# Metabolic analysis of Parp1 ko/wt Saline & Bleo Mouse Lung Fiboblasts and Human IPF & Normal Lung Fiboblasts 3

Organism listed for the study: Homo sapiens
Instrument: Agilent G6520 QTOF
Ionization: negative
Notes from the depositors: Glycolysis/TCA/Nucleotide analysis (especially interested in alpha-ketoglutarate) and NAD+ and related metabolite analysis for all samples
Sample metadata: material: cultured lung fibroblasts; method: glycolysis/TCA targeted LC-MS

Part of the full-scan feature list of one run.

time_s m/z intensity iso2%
320 361.235 7.4e2 -
321 329.248 1.4e3 -
321 795.293 7.6e2 -
321 780.019 7.4e2 -
322 969.384 9.5e2 -
323 614.281 2.6e3 -
323 775.387 1.6e3 -
323 357.187 9.6e2 -
323 131.087 7.3e2 -
324 1032.490 8.5e2 -
324 585.246 7.9e2 -
325 616.277 1.2e3 -
325 221.012 1.1e3 -
325 298.998 7.2e2 -
326 241.081 9.6e2 -
326 777.382 8.5e2 -
327 313.083 7.3e2 -
328 873.385 1.3e3 -
328 780.026 1.0e3 -
328 776.382 7.1e2 -
329 241.216 2.3e3 -
329 115.074 1.7e3 -
329 512.331 7.0e2 -
330 271.227 1.8e3 -
330 680.243 1.2e3 -
330 275.160 1.1e3 -
331 871.384 3.0e3 -
331 135.007 1.2e3 -
332 711.282 2.1e3 -
332 223.025 1.3e3 -
332 213.185 1.1e3 -
332 101.024 1.0e3 -
332 230.122 1.0e3 -
333 299.259 7.9e2 -
334 872.388 1.1e3 -
334 748.513 9.9e2 -
334 150.933 8.7e2 -
334 615.259 7.2e2 -
334 177.039 7.1e2 -
335 209.118 7.3e2 -
335 454.174 7.0e2 -
336 477.220 2.2e3 -
336 734.322 1.4e3 -
336 623.105 8.1e2 -
336 257.234 8.1e2 -
336 183.004 7.9e2 -
336 174.993 7.7e2 -
336 209.068 7.2e2 -
337 358.126 2.6e3 -
337 436.157 1.1e3 -
337 201.148 8.6e2 -
337 1128.489 7.7e2 -
339 187.130 9.4e2 -
340 713.280 1.0e3 -
340 172.142 7.6e2 -
340 615.273 7.4e2 -
341 302.100 1.8e3 -
341 969.380 1.4e3 -
341 327.232 1.1e3 -
341 319.103 1.0e3 -
342 265.156 2.3e3 -
342 374.176 1.2e3 -
342 181.058 9.9e2 -
342 770.295 8.9e2 -
343 881.522 7.1e2 -
344 967.381 3.0e3 -
344 398.116 8.1e2 -
345 319.098 1.0e3 -
345 352.218 9.3e2 -
345 442.124 7.4e2 -
345 254.220 7.3e2 -
346 712.278 2.7e3 -
346 352.082 1.6e3 -
346 455.173 1.2e3 -
346 623.098 7.1e2 -
346 359.141 7.1e2 -
346 970.388 6.9e2 -
347 807.278 2.4e3 -
347 115.070 1.5e3 -
347 271.226 1.1e3 -
347 344.136 1.1e3 -
347 208.070 8.6e2 -
348 550.177 1.8e3 -
348 223.023 1.2e3 -
349 1007.994 9.4e2 -
349 1046.010 7.2e2 -
349 357.928 7.1e2 -
350 327.225 9.9e2 -
350 1031.009 7.7e2 -
350 113.022 7.7e2 -
350 299.004 7.1e2 -
351 197.021 1.7e3 -
351 830.320 1.5e3 -
351 341.110 9.1e2 -
351 277.182 9.1e2 -
351 364.190 8.5e2 -
352 325.178 1.6e3 -
352 121.033 1.3e3 -
352 792.571 9.9e2 -
352 298.998 7.8e2 -
